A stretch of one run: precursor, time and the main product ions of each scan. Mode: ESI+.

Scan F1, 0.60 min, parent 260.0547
peak,m/z (Th),Intensity
1,112.069,528
2,121.048,444
3,131.008,639
4,135.078,528
5,140.106,667
6,143.076,722
7,166.971,556
8,170.111,722
9,175.065,750
10,186.965,583
11,189.017,694
12,192.033,1000
13,198.041,639
14,199.110,722
15,201.825,444
16,203.001,806
17,218.008,639
18,225.150,583
19,227.040,583
20,237.025,722
21,245.989,556
22,257.033,500
23,260.052,917

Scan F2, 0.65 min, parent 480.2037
peak,m/z (Th),Intensity
1,120.075,137
2,121.077,72
3,166.085,1000
4,166.120,59
5,167.057,64
6,167.090,56
7,173.010,56
8,183.050,51
9,222.995,43
10,233.086,44
11,328.093,46
12,337.091,129
13,344.014,47
14,351.001,44

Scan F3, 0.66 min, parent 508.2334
peak,m/z (Th),Intensity
1,120.078,122
2,125.015,72
3,149.006,66
4,163.073,63
5,166.084,1000
6,166.166,53
7,166.919,69
8,167.089,176
9,181.037,56
10,227.025,69
11,257.062,110
12,267.132,53
13,278.959,72
14,293.098,72
15,297.112,88
16,305.021,50
17,326.086,53
18,337.102,426
19,338.108,147
20,346.969,50
21,351.988,53
22,357.086,63
23,361.043,94
24,365.135,63
25,377.105,97
26,379.098,78
27,391.026,53
28,408.943,50
29,409.985,107
30,418.127,103
31,440.059,60
32,505.166,119

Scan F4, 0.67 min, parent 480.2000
peak,m/z (Th),Intensity
1,120.076,324
2,121.083,41
3,164.038,46
4,166.084,1000
5,167.087,82
6,277.140,43
7,308.027,41
8,337.107,125
9,345.027,43
10,356.075,48
11,358.428,44
12,367.023,47
13,410.941,48

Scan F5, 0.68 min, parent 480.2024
peak,m/z (Th),Intensity
1,120.077,347
2,142.086,42
3,166.083,1000
4,167.088,256
5,195.061,51
6,208.847,40
7,219.127,47
8,241.097,49
9,243.073,72
10,252.106,40
11,261.067,42
12,288.982,42
13,289.058,78
14,337.113,91
15,338.108,87
16,347.069,49
17,348.016,59
18,365.127,42
19,371.050,55
20,378.037,49
21,385.961,40
22,403.104,44
23,408.922,57

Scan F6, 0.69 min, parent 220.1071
peak,m/z (Th),Intensity
1,94.058,89
2,95.056,193
3,104.038,71
4,105.029,110
5,121.080,68
6,122.056,62
7,132.102,283
8,137.031,71
9,138.082,60
10,139.063,65
11,139.996,101
12,145.046,83
13,148.073,62
14,149.010,131
15,154.930,71
16,160.008,48
17,163.074,71
18,165.005,104
19,167.024,68
20,174.999,86
21,175.048,62
22,176.081,54
23,176.116,1000
24,179.002,116
25,179.053,83
26,195.981,60
27,197.101,86
28,198.026,122
29,198.964,60
30,207.060,62
31,211.026,62
32,220.108,71

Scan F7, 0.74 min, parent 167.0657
peak,m/z (Th),Intensity
1,102.965,43
2,105.012,69
3,109.069,69
4,120.078,320
5,140.973,37
6,141.051,76
7,143.992,89
8,146.051,73
9,149.080,60
10,163.022,78
11,167.065,1000

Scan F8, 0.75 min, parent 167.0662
peak,m/z (Th),Intensity
1,84.930,26
2,84.955,77
3,96.037,30
4,105.030,76
5,120.075,131
6,125.983,36
7,137.951,29
8,141.029,37
9,144.000,106
10,146.046,56
11,149.058,27
12,162.007,70
13,167.066,1000

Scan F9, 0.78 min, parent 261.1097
peak,m/z (Th),Intensity
1,85.034,56
2,146.998,80
3,149.096,69
4,172.039,48
5,172.932,69
6,178.023,85
7,188.055,135
8,189.022,64
9,200.034,80
10,201.127,88
11,207.959,80
12,218.989,111
13,261.110,1000

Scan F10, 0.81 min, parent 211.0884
peak,m/z (Th),Intensity
1,105.030,298
2,106.041,47
3,123.034,45
4,131.083,50
5,149.056,1000
6,150.062,99
7,167.060,52
8,193.119,95

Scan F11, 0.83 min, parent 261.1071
peak,m/z (Th),Intensity
1,131.001,58
2,143.105,61
3,144.103,61
4,146.040,66
5,159.087,75
6,165.045,49
7,175.030,64
8,176.054,55
9,194.991,55
10,197.128,107
11,209.155,49
12,216.120,49
13,218.038,69
14,218.972,64
15,238.909,75
16,242.146,46
17,243.153,130
18,250.075,66
19,261.109,1000

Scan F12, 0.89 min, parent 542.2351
peak,m/z (Th),Intensity
1,228.119,173
2,337.105,1000
3,338.110,218

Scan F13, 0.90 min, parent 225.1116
peak,m/z (Th),Intensity
1,76.071,23
2,121.062,18
3,125.091,21
4,141.058,33
5,147.032,29
6,154.934,21
7,158.110,28
8,160.029,17
9,161.026,17
10,170.117,83
11,172.959,17
12,174.037,28
13,174.089,34
14,178.032,17
15,181.085,16
16,183.087,52
17,184.965,25
18,188.098,36
19,188.128,157
20,190.139,24
21,197.083,30
22,200.968,30
23,203.984,18
24,205.033,44
25,206.037,27
26,206.140,66
27,214.074,17
28,215.076,27
29,222.073,22
30,225.111,1000

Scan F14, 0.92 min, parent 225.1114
peak,m/z (Th),Intensity
1,76.072,25
2,77.067,11
3,136.944,13
4,139.007,17
5,141.017,13
6,141.056,13
7,142.009,16
8,144.015,12
9,158.106,10
10,160.026,74
11,163.952,20
12,171.117,10
13,173.789,20
14,173.822,30
15,174.082,18
16,175.022,13
17,178.037,44
18,183.081,19
19,184.097,12
20,188.127,120
21,189.078,10
22,189.128,18
23,192.057,13
24,194.093,16
25,196.068,13
26,201.103,11
27,202.101,11
28,206.025,11
29,206.142,10
30,207.142,21
31,219.086,19
32,220.029,10
33,225.111,1000

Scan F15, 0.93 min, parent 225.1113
peak,m/z (Th),Intensity
1,76.068,19
2,86.055,7
3,114.023,9
4,125.079,12
5,127.072,11
6,142.015,38
7,150.061,12
8,158.113,11
9,159.034,14
10,160.026,34
11,169.074,8
12,170.113,12
13,175.028,11
14,178.036,14
15,181.040,7
16,183.085,10
17,186.043,7
18,188.099,9
19,188.125,112
20,188.158,10
21,189.111,7
22,189.130,20
23,190.012,6
24,197.087,9
25,204.003,12
26,204.097,7
27,205.036,7
28,206.132,11
29,207.037,15
30,207.118,8
31,214.074,43
32,215.083,7
33,216.106,20
34,217.105,6
35,225.111,1000

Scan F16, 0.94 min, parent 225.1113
peak,m/z (Th),Intensity
1,76.069,23
2,102.050,8
3,123.041,12
4,142.014,19
5,142.118,9
6,143.018,19
7,160.025,32
8,161.102,7
9,168.081,8
10,169.082,18
11,170.114,24
12,174.073,10
13,183.089,23
14,188.074,17
15,188.125,102
16,189.137,24
17,192.089,8
18,204.053,8
19,204.090,16
20,206.066,10
21,206.139,17
22,207.132,11
23,208.134,8
24,214.045,9
25,214.070,20
26,215.072,7
27,216.108,22
28,223.042,7
29,225.111,1000

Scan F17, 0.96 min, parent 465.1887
peak,m/z (Th),Intensity
1,188.131,204
2,190.023,124
3,201.989,75
4,205.065,90
5,207.030,62
6,225.176,70
7,228.040,140
8,228.119,416
9,230.050,217
10,243.133,78
11,258.070,70
12,259.093,65
13,260.059,685
14,261.062,276
15,261.108,1000
16,262.114,165
17,278.024,80
18,278.068,302
19,286.097,72
20,287.096,78
21,316.111,152
22,316.976,62
23,334.118,331
24,335.132,264
25,336.134,134
26,342.087,65
27,350.968,62
28,362.129,85
29,372.115,121
30,373.108,67
31,390.123,282
32,391.121,90
33,446.165,287
34,447.173,88
35,463.197,119
36,465.188,915

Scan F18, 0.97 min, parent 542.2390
peak,m/z (Th),Intensity
1,228.120,168
2,337.105,1000
3,338.108,213

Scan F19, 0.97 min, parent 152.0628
peak,m/z (Th),Intensity
1,90.944,1000
2,97.027,449
3,100.939,428
4,110.973,531
5,124.107,388
6,141.048,673
7,152.059,979

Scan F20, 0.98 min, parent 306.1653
peak,m/z (Th),Intensity
1,84.037,44
2,86.092,161
3,102.050,69
4,132.097,218
5,147.073,595
6,147.098,50
7,149.010,55
8,157.067,59
9,162.991,46
10,173.125,84
11,175.069,1000
12,176.075,145
13,197.128,61
14,201.123,111
15,202.014,44
16,207.050,57
17,212.031,78
18,219.133,812
19,221.137,54
20,229.117,63
21,230.044,96
22,230.985,50
23,233.091,55
24,247.057,57
25,258.151,44
26,259.053,71
27,260.059,155
28,270.120,44
29,271.147,67
30,277.057,88
31,278.058,126
32,288.154,134
33,292.046,86
34,293.021,48
35,294.035,50
36,306.167,304

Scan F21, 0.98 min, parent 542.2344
peak,m/z (Th),Intensity
1,228.119,199
2,337.104,1000
3,338.106,173
4,339.111,43

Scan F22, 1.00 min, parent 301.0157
peak,m/z (Th),Intensity
1,157.081,102
2,169.063,48
3,185.079,43
4,186.089,225
5,204.029,120
6,221.057,1000
7,222.063,154
8,223.053,119
9,301.018,106

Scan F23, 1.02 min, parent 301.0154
peak,m/z (Th),Intensity
1,106.033,41
2,149.057,69
3,157.080,189
4,185.073,48
5,185.099,101
6,186.088,340
7,187.077,44
8,210.031,41
9,221.058,1000
10,222.061,92
11,223.058,358
12,223.092,101
13,256.066,58

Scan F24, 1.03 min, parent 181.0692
peak,m/z (Th),Intensity
1,95.954,72
2,107.946,65
3,114.039,85
4,119.047,104
5,125.096,68
6,131.968,72
7,135.052,94
8,136.033,55
9,137.062,75
10,138.061,192
11,139.073,94
12,155.067,107
13,156.924,85
14,158.026,104
15,159.967,150
16,162.054,72
17,173.052,104
18,175.003,59
19,177.008,81
20,181.071,1000

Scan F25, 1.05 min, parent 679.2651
peak,m/z (Th),Intensity
1,221.048,52
2,304.094,65
3,337.099,485
4,338.102,168
5,355.331,54
6,365.136,1000
7,366.137,334
8,367.135,85
9,368.153,61
10,446.965,52
11,486.059,45
12,502.562,42
13,520.870,54
14,633.253,43

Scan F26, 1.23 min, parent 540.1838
peak,m/z (Th),Intensity
1,204.083,50
2,224.086,68
3,225.106,85
4,226.072,352
5,230.093,43
6,337.105,1000
7,338.108,289
8,339.131,43
9,365.132,55
10,385.130,45
11,495.601,41

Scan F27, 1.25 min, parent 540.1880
peak,m/z (Th),Intensity
1,225.110,181
2,226.067,322
3,227.072,121
4,320.062,49
5,337.105,1000
6,338.109,171
7,343.036,40
8,365.137,49
9,372.962,51
10,390.069,40
11,479.020,55

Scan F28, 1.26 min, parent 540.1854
peak,m/z (Th),Intensity
1,225.107,112
2,226.068,320
3,227.068,54
4,243.035,47
5,272.070,42
6,337.103,1000
7,338.109,156
8,353.045,48
9,446.970,40
10,499.082,42

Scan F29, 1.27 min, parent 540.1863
peak,m/z (Th),Intensity
1,225.115,57
2,226.067,252
3,227.065,88
4,337.104,1000
5,338.110,147
6,343.098,52

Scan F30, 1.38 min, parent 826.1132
peak,m/z (Th),Intensity
1,188.068,145
2,189.071,107
3,205.094,297
4,413.882,43
5,413.959,42
6,515.071,40
7,622.026,1000
8,623.029,165
9,623.997,42
10,763.119,43

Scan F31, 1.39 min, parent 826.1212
peak,m/z (Th),Intensity
1,188.067,210
2,205.097,218
3,207.065,48
4,228.121,46
5,337.105,113
6,369.128,91
7,406.079,53
8,428.989,55
9,557.865,70
10,585.031,52
11,590.933,60
12,594.453,46
13,609.537,53
14,622.031,1000
15,622.106,50
16,623.050,88
17,624.019,57
18,637.461,67
19,654.028,50
20,672.604,43
21,684.861,43
22,720.905,53
23,763.552,41

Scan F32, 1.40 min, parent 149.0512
peak,m/z (Th),Intensity
1,80.940,156
2,105.030,1000
3,131.999,140

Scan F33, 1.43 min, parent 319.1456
peak,m/z (Th),Intensity
1,89.018,70
2,105.027,52
3,136.029,49
4,150.059,44
5,151.076,83
6,155.069,49
7,159.098,42
8,165.086,55
9,197.078,52
10,250.087,89
11,259.089,195
12,259.115,1000
13,260.120,201
14,261.188,42
15,268.930,49
16,311.106,55
17,316.902,55

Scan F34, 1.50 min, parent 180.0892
peak,m/z (Th),Intensity
1,123.009,40
2,125.090,98
3,135.094,59
4,143.058,40
5,144.099,49
6,146.052,43
7,161.064,56
8,162.085,83
9,171.084,1000
10,173.054,47
11,175.030,47
12,180.088,950

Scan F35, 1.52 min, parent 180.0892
peak,m/z (Th),Intensity
1,104.980,47
2,118.038,52
3,143.039,44
4,143.104,134
5,155.036,44
6,159.040,66
7,162.078,72
8,171.083,1000
9,180.089,682

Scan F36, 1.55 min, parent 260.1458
peak,m/z (Th),Intensity
1,84.043,52
2,85.059,41
3,107.077,59
4,125.093,133
5,132.098,187
6,133.104,50
7,143.105,327
8,158.974,61
9,168.904,63
10,171.084,588
11,172.077,52
12,172.939,45
13,173.053,59
14,173.988,70
15,176.905,63
16,180.089,1000
17,182.087,72
18,199.048,59
19,205.071,56
20,207.138,131
21,213.017,54
22,217.072,131
23,219.013,54
24,231.031,47
25,231.097,65
26,235.080,45
27,243.032,83
28,244.030,54
29,257.894,47

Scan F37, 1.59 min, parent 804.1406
peak,m/z (Th),Intensity
1,179.068,81
2,183.097,1000
3,183.124,54
4,184.103,129
5,285.211,42
6,301.074,50
7,334.838,42
8,337.102,97
9,383.163,52
10,401.385,60
11,445.075,48
12,450.885,40
13,498.982,44
14,501.087,50
15,531.285,44
16,548.877,44
17,589.035,58
18,611.929,40
19,626.095,66
20,639.996,52
21,644.002,179
22,645.014,40
23,659.927,42
24,665.889,46
25,672.822,40
26,681.044,48

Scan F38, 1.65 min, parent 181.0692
peak,m/z (Th),Intensity
1,95.045,26
2,105.030,33
3,108.049,23
4,113.960,56
5,124.048,56
6,125.050,30
7,131.970,60
8,141.958,56
9,158.050,46
10,158.068,31
11,159.966,147
12,164.063,33
13,177.982,26
14,181.069,1000

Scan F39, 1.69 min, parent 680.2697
peak,m/z (Th),Intensity
1,337.070,43
2,337.104,398
3,338.107,68
4,365.136,1000
5,366.136,196

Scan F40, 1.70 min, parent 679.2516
peak,m/z (Th),Intensity
1,183.096,43
2,326.038,53
3,337.106,480
4,338.108,82
5,365.138,1000
6,366.143,197
7,371.458,46
8,405.990,67
9,419.124,48
10,459.939,71
11,480.437,51

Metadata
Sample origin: Homo sapiens
Acquired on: maXis
Sample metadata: clinical group: healthy; material: skin
Title: DrugMetabolism
Accession: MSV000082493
